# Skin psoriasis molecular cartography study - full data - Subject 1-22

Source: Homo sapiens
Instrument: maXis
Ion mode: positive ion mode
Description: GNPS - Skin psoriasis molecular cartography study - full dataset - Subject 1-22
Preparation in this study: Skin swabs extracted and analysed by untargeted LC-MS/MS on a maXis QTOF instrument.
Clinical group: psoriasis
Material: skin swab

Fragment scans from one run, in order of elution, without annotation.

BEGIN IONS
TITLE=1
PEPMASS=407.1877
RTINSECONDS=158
131.069 8
161.016 4
189.075 5
210.956 8
231.080 6
255.112 4
257.159 5
275.109 5
359.228 4
407.189 100
END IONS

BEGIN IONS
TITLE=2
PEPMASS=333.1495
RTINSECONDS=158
155.107 8
162.127 11
189.097 10
225.055 8
255.125 9
331.129 9
331.206 6
333.153 100
END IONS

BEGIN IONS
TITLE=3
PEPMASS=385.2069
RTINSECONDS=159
103.033 16
117.094 15
133.087 21
145.050 12
177.112 30
191.086 13
236.124 13
253.927 13
262.032 11
371.227 100
END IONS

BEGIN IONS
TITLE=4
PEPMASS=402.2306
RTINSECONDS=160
103.040 31
104.043 17
132.076 18
177.114 20
287.078 18
305.158 18
385.204 100
386.201 29
387.214 25
402.236 80
END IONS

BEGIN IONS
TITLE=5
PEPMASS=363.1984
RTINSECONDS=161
171.060 7
172.046 9
189.061 6
207.107 10
217.075 8
231.059 10
251.123 10
287.125 8
305.148 8
363.198 100
END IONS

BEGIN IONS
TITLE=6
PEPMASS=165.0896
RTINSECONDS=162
84.043 2
102.970 15
106.027 10
124.035 7
142.980 14
162.011 8
165.089 100
END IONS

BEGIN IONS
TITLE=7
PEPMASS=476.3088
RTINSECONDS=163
97.027 18
103.037 26
133.057 29
205.013 23
313.206 18
393.086 31
409.071 19
459.272 100
460.287 20
474.292 20
END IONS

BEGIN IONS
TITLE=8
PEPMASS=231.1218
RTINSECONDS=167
97.097 17
167.113 14
175.093 21
207.055 13
213.115 15
214.146 11
231.126 100
END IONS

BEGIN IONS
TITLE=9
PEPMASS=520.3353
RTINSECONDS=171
133.085 29
134.087 13
164.106 16
177.108 15
279.197 14
283.174 13
309.183 16
498.982 20
503.306 100
504.308 33
END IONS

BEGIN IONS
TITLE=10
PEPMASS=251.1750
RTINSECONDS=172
80.054 9
86.098 22
105.069 9
206.094 8
209.081 10
217.142 24
229.986 6
233.119 8
240.005 11
251.171 100
END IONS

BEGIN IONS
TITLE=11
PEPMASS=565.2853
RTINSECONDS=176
177.113 9
292.168 6
295.094 6
371.116 7
387.099 8
504.304 6
545.297 7
562.255 10
563.147 12
565.281 100
END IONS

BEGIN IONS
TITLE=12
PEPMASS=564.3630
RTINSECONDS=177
89.062 15
133.084 10
134.088 11
187.000 12
221.146 17
237.029 14
289.183 10
417.717 12
547.341 50
564.366 100
END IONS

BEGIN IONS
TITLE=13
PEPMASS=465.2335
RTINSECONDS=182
182.048 12
208.072 14
239.092 11
253.071 12
292.138 16
321.171 8
387.155 15
441.223 11
463.218 50
465.232 100
END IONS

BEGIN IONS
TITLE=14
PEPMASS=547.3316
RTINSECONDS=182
89.058 27
133.084 34
134.084 13
177.112 57
327.197 10
353.223 15
371.225 15
503.295 11
545.210 14
547.326 100
END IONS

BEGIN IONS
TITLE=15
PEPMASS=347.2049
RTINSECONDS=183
207.051 14
235.117 8
249.109 10
271.107 11
293.173 9
306.174 9
307.105 10
319.109 9
331.139 9
347.203 100
END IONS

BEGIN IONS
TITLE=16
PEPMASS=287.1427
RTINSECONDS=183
167.109 28
180.976 51
211.033 27
215.121 100
226.158 30
237.031 28
240.027 54
243.216 44
247.129 32
253.046 42
END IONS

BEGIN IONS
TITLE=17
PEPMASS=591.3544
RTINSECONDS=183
103.036 18
133.085 71
177.111 42
179.060 20
326.113 16
371.236 19
383.085 24
393.093 17
459.299 18
591.351 100
END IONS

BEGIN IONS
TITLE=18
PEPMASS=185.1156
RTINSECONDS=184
88.925 3
128.949 10
162.006 14
163.115 10
181.122 34
185.115 100
END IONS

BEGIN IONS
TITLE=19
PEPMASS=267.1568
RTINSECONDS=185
168.055 3
196.080 2
204.074 3
207.094 3
208.035 2
211.116 2
237.113 3
249.109 20
250.113 3
267.156 100
END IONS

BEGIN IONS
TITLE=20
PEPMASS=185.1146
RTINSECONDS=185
97.066 21
107.085 14
117.984 13
125.034 9
140.994 10
145.106 47
163.119 24
181.119 9
185.113 100
END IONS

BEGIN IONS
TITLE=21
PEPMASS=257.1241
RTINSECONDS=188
89.059 7
111.119 7
123.118 9
144.097 6
196.092 9
198.082 5
199.038 5
239.098 6
241.181 8
257.123 100
END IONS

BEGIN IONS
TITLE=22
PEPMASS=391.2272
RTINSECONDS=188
149.021 100
215.131 34
229.083 50
280.946 29
283.108 47
330.195 50
341.098 30
386.080 33
389.149 30
389.184 45
END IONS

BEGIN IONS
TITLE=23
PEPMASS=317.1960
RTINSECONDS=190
89.059 100
133.083 77
134.098 30
200.133 27
236.912 29
257.135 26
283.168 25
284.068 34
299.145 45
304.149 25
END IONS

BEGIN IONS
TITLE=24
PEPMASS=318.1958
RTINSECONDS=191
89.059 100
131.075 17
133.085 80
177.109 37
178.122 22
221.151 19
229.125 21
245.040 20
280.163 18
318.197 62
END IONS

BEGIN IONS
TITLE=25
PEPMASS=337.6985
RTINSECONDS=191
133.087 100
166.090 58
173.070 48
207.049 68
233.071 54
239.157 41
283.169 68
315.170 46
319.094 46
336.178 41
END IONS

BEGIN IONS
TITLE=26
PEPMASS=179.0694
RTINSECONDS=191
121.033 6
122.055 7
135.041 9
146.019 7
147.034 6
147.052 8
161.057 7
163.123 6
174.979 10
179.067 100
END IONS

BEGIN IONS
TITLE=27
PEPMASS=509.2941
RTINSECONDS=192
167.064 11
183.022 14
187.088 12
197.128 10
257.120 11
339.041 14
404.131 11
450.997 12
507.177 10
509.293 100
END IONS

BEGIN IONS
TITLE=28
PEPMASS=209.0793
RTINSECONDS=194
131.049 12
133.102 16
139.046 10
143.996 12
145.025 8
153.054 12
163.072 6
178.058 17
191.064 7
209.078 100
END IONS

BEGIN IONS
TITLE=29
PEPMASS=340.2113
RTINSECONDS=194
89.062 42
133.084 100
161.013 10
175.100 11
177.109 39
195.121 17
199.123 14
221.141 20
283.181 15
284.181 11
END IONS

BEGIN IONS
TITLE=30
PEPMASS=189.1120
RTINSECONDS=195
97.095 6
101.098 7
107.081 4
125.096 10
126.097 3
128.096 5
153.087 5
171.100 13
172.105 5
189.110 100
END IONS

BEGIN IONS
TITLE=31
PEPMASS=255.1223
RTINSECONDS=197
103.038 8
111.079 8
165.090 13
199.171 12
221.114 9
236.180 6
237.160 6
238.140 9
253.146 13
255.120 100
END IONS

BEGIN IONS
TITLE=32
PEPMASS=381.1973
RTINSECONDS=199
89.059 99
133.085 100
177.114 58
188.105 23
221.138 59
227.055 22
233.069 36
251.084 22
276.161 38
381.194 57
END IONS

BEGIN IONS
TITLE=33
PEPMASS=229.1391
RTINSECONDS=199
117.922 4
160.076 7
173.120 22
175.111 10
229.142 100
END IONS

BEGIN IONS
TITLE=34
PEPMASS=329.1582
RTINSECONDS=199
91.056 5
183.057 6
193.127 6
245.065 7
251.117 6
263.078 7
273.019 6
275.158 6
311.223 6
329.158 100
END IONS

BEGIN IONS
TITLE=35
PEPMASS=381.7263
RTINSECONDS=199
89.058 38
131.067 73
133.084 100
149.061 43
168.034 36
177.114 75
188.107 55
217.096 37
267.130 52
276.151 37
END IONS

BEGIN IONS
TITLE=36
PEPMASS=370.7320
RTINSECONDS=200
89.059 73
103.075 17
107.067 16
133.086 89
151.094 14
177.110 100
221.139 17
258.942 17
353.212 19
369.208 15
END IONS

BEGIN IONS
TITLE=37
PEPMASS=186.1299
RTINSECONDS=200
95.083 20
114.970 15
143.997 19
146.966 15
157.094 15
163.116 91
181.124 41
181.171 16
181.948 16
186.129 100
END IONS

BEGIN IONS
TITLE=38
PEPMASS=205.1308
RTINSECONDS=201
159.917 10
178.119 28
187.092 9
205.128 100
END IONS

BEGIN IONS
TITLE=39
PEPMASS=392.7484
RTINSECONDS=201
87.042 18
133.086 100
155.073 16
177.109 58
178.110 17
195.097 16
210.114 35
221.139 35
229.061 17
239.151 25
END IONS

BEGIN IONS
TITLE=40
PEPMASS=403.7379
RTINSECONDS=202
89.057 30
133.082 100
134.090 20
166.094 20
177.111 68
178.114 19
232.127 43
261.137 20
277.087 21
291.162 20
END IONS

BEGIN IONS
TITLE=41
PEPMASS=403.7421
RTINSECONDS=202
89.055 19
133.087 100
166.089 22
177.111 69
221.139 30
233.072 17
347.210 18
384.743 17
395.227 41
401.166 17
END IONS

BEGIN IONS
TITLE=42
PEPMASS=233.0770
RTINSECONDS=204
158.092 6
164.986 6
174.046 6
187.131 12
192.059 9
198.919 8
215.127 9
217.105 14
233.076 100
END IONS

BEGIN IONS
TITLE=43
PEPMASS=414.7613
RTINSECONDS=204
89.059 25
133.085 100
166.090 27
177.113 93
187.028 25
239.071 32
251.059 24
261.138 35
283.173 24
407.247 24
END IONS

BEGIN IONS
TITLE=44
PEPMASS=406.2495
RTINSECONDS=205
89.059 52
90.065 9
133.085 100
175.095 9
177.112 52
178.119 8
221.139 18
239.148 14
283.178 15
406.247 8
END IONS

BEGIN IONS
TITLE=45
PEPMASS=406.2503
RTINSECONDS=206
89.061 14
113.062 17
115.073 14
124.082 16
133.086 100
134.086 14
168.104 21
175.093 24
177.110 82
327.199 22
END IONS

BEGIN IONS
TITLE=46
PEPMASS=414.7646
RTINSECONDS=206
89.059 19
133.087 100
144.059 18
167.070 18
177.115 53
210.112 17
236.120 20
275.186 20
405.052 19
413.175 19
END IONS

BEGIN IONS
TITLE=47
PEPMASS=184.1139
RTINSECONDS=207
81.072 26
156.131 26
161.098 65
162.099 67
163.006 14
167.099 16
179.109 57
184.115 100
END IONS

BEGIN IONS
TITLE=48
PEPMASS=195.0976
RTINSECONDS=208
127.070 8
171.044 16
195.096 100
END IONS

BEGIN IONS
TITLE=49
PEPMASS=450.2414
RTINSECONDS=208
89.059 37
91.071 12
133.084 33
177.111 56
221.142 24
239.143 12
263.125 12
266.121 13
439.277 13
450.242 100
END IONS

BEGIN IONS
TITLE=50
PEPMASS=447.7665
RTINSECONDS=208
133.086 100
177.113 54
188.109 13
199.096 16
210.114 27
217.107 15
218.097 14
221.146 16
319.107 14
439.246 17
END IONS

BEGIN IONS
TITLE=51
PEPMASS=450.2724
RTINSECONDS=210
89.060 60
131.070 17
133.084 100
134.090 29
177.108 73
178.113 16
221.139 33
239.150 13
265.173 13
450.273 39
END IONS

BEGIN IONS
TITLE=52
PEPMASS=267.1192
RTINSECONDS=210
95.084 66
115.075 100
172.008 67
179.106 85
187.068 71
207.139 68
231.100 63
243.042 80
247.085 67
259.048 85
END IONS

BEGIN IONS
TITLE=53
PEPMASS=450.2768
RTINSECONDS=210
89.060 51
133.086 100
134.091 19
177.112 91
199.124 10
221.136 30
283.174 10
309.193 10
327.203 13
450.277 15
END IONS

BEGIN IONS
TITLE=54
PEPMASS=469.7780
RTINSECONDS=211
89.058 12
91.061 13
133.086 100
177.113 68
188.103 11
210.116 23
221.138 13
232.131 21
417.238 10
461.266 45
END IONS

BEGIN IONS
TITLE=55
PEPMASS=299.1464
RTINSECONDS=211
160.997 10
186.990 8
207.094 7
221.114 8
257.239 8
258.252 20
264.133 10
265.184 8
283.154 13
299.148 100
END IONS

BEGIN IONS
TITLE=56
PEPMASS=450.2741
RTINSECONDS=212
89.061 39
133.085 100
155.105 13
177.111 43
221.144 13
243.148 25
265.174 16
382.196 10
441.273 13
448.227 10
END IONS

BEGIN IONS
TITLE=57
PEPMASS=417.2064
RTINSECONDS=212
93.067 8
178.084 11
191.070 7
243.125 11
259.090 8
275.097 11
329.104 7
338.113 10
359.177 7
417.210 100
END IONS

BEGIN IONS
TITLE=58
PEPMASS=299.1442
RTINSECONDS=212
99.041 11
169.107 15
172.055 12
189.131 15
239.233 13
240.165 14
243.104 13
258.251 9
281.178 12
299.146 100
END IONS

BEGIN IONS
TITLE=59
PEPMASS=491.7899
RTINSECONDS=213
89.060 46
133.084 100
134.091 16
177.113 49
239.157 10
283.174 20
309.188 12
481.798 17
483.282 21
491.796 19
END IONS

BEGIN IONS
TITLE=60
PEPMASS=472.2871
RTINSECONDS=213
89.061 46
133.086 100
168.110 12
175.092 13
177.113 97
199.125 14
221.138 46
239.145 11
309.188 11
327.205 20
END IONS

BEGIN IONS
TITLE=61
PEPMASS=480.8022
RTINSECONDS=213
89.060 50
131.072 11
133.085 100
177.111 51
178.112 13
221.139 21
265.168 18
283.174 10
309.191 10
327.200 10
END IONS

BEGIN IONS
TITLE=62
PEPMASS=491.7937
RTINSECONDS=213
89.059 21
133.087 90
177.113 100
221.142 17
261.134 15
283.176 23
480.800 20
481.303 15
483.277 41
491.793 23
END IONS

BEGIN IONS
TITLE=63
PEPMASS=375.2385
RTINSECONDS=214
133.086 8
189.098 7
205.047 6
235.102 10
265.161 9
337.124 11
357.198 9
359.166 10
369.088 7
375.236 100
END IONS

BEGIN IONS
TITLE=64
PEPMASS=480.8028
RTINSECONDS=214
89.060 96
133.085 100
134.090 30
166.089 25
175.098 16
177.114 73
210.114 23
221.133 26
265.162 29
371.222 20
END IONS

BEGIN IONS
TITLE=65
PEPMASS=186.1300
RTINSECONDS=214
79.018 10
103.057 6
127.109 7
128.094 6
141.130 6
163.115 100
165.121 7
167.080 8
181.124 26
186.132 78
END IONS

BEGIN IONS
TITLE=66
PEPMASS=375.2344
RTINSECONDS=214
159.093 14
160.052 11
177.115 15
185.064 11
199.146 10
203.093 17
211.171 9
213.116 14
359.172 31
375.235 100
END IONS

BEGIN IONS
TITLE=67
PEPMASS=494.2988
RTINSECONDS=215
89.061 76
133.084 100
168.104 11
177.112 75
221.139 29
239.144 14
243.158 12
265.163 10
283.173 30
494.298 30
END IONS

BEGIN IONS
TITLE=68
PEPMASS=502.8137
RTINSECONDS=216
89.061 32
133.085 100
134.089 6
144.073 5
175.094 7
177.112 67
178.115 7
221.136 22
283.172 8
347.171 5
END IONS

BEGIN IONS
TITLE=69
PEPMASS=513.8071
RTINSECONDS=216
89.059 25
132.104 11
133.085 100
177.109 50
178.115 12
188.101 16
210.116 10
221.139 12
283.175 25
505.288 19
END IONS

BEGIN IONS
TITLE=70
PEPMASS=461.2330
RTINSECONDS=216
177.106 9
224.092 8
249.156 10
277.117 10
287.234 11
396.835 9
417.041 10
421.214 10
455.091 9
461.234 100
END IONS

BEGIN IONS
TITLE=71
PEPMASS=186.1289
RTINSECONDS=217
93.039 18
114.969 13
121.074 14
123.111 12
127.092 5
162.100 14
163.113 70
164.108 10
181.123 75
186.130 100
END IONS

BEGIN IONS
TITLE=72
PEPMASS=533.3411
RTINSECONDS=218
87.045 28
89.057 43
102.070 29
133.085 100
177.114 77
221.142 40
233.070 22
243.122 25
283.176 23
527.309 39
END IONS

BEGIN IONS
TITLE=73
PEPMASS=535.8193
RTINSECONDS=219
89.059 39
117.092 16
133.085 100
177.111 69
221.141 29
233.059 15
305.154 20
323.123 18
527.311 35
533.350 20
END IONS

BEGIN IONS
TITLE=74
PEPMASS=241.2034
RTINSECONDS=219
95.087 7
123.118 24
124.119 3
161.057 4
184.135 4
185.131 3
201.186 4
206.130 3
218.039 3
241.203 100
END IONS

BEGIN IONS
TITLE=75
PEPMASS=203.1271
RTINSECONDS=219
93.067 5
97.104 17
121.102 41
131.087 13
139.106 8
157.116 14
163.099 13
185.122 11
186.126 20
203.124 100
END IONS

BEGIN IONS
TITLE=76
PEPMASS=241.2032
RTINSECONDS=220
95.085 9
108.092 5
122.102 5
123.116 46
126.049 6
140.135 7
149.094 6
186.116 7
199.098 9
241.201 100
END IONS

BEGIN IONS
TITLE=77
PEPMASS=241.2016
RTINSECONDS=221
93.068 13
109.106 20
125.056 14
140.141 28
209.071 24
219.051 18
219.082 20
225.149 25
236.733 14
241.205 100
END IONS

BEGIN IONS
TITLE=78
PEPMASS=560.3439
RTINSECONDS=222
89.060 44
117.089 12
131.070 25
133.085 100
175.094 16
177.112 79
221.141 20
265.159 13
327.204 22
353.222 12
END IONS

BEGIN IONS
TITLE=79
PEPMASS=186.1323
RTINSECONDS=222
99.058 5
107.048 13
121.069 16
125.034 10
139.109 10
163.115 53
164.120 10
175.028 6
181.120 20
186.129 100
END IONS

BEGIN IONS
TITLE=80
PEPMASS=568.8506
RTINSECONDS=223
87.043 14
89.060 23
117.094 7
133.086 100
177.113 27
221.145 7
265.169 11
283.171 14
398.252 8
459.288 6
END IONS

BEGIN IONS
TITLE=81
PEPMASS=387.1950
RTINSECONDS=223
87.042 13
89.062 9
92.073 11
133.082 9
166.087 7
177.115 11
193.048 8
199.094 8
385.090 9
387.198 100
END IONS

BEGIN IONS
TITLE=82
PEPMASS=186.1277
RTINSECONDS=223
102.969 19
127.068 14
127.094 14
139.119 16
143.093 19
145.103 50
149.097 21
163.116 100
181.127 41
END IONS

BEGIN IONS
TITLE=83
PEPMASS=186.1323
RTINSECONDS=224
142.159 9
144.993 10
145.104 31
163.113 100
164.012 4
164.115 11
165.124 14
181.124 30
181.950 17
186.131 75
END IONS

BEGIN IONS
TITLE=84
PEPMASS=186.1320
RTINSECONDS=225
75.025 6
127.078 4
127.095 7
145.106 22
154.957 6
163.114 50
164.120 10
181.102 6
181.127 52
186.130 100
END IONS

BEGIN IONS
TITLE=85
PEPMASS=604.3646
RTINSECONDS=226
89.060 29
117.094 7
133.086 100
177.110 57
178.114 7
221.141 26
239.147 7
265.167 12
327.207 11
371.231 11
END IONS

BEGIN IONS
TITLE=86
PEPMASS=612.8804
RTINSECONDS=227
89.059 19
90.067 9
133.085 74
134.087 14
177.112 100
178.116 10
239.163 10
282.194 11
283.174 23
307.171 19
END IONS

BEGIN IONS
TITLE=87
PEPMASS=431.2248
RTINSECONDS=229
87.046 14
89.060 40
131.067 22
133.086 100
177.108 66
178.113 17
239.144 17
265.168 23
283.170 24
431.227 71
END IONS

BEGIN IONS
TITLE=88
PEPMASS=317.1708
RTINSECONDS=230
165.054 11
180.953 7
219.067 11
247.080 9
263.165 4
296.051 9
300.078 3
315.174 6
317.174 100
END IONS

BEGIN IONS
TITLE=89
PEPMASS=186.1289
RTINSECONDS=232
121.071 14
135.085 11
145.104 39
149.100 14
162.907 12
163.114 100
164.112 12
181.127 43
182.125 16
186.129 84
END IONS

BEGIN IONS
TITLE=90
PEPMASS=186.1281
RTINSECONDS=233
93.036 4
127.090 10
145.102 11
147.080 5
156.972 5
163.114 100
164.120 4
181.122 36
182.129 4
186.131 64
END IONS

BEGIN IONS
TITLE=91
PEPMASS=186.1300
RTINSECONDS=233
85.043 6
97.993 7
112.038 8
127.090 10
145.108 17
151.118 8
163.115 100
164.118 5
181.128 20
182.119 10
END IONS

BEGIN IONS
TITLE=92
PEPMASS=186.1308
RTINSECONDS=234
93.036 5
107.050 6
135.941 8
145.105 16
163.114 91
164.113 12
165.122 7
180.019 5
181.124 39
186.131 100
END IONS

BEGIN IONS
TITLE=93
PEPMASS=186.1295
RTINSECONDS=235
75.026 8
93.036 11
95.016 9
99.064 9
103.056 9
145.106 12
163.115 100
164.118 17
181.124 45
186.130 90
END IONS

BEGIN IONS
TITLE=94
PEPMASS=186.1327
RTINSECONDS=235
96.024 7
127.095 22
145.102 7
163.114 100
164.103 4
164.123 6
181.123 10
182.098 2
182.119 11
186.129 85
END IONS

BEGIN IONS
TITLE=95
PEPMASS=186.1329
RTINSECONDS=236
93.045 5
127.096 7
145.102 13
163.114 100
164.117 6
168.108 6
177.035 4
181.124 26
182.132 6
186.129 51
END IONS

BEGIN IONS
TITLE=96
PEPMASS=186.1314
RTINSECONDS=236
93.034 6
127.090 11
146.099 7
163.113 100
163.939 6
164.119 34
165.119 9
181.125 44
182.125 5
186.130 99
END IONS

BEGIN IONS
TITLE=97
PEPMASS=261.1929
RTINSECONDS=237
95.082 11
99.984 10
125.034 11
197.102 22
199.152 9
219.041 12
261.196 100
END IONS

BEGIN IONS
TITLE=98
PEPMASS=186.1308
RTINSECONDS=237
107.051 5
127.096 8
128.953 6
145.107 9
162.097 6
163.115 76
164.117 10
170.998 7
181.122 39
186.131 100
END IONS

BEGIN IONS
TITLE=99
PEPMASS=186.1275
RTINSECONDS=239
89.042 5
93.032 9
127.096 5
145.107 9
163.115 80
163.938 6
164.114 11
181.083 5
181.126 42
186.128 100
END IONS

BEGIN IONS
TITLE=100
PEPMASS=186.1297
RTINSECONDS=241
99.062 9
101.056 7
127.094 17
143.093 6
145.104 24
163.112 99
164.113 6
165.116 9
181.124 36
186.130 100
END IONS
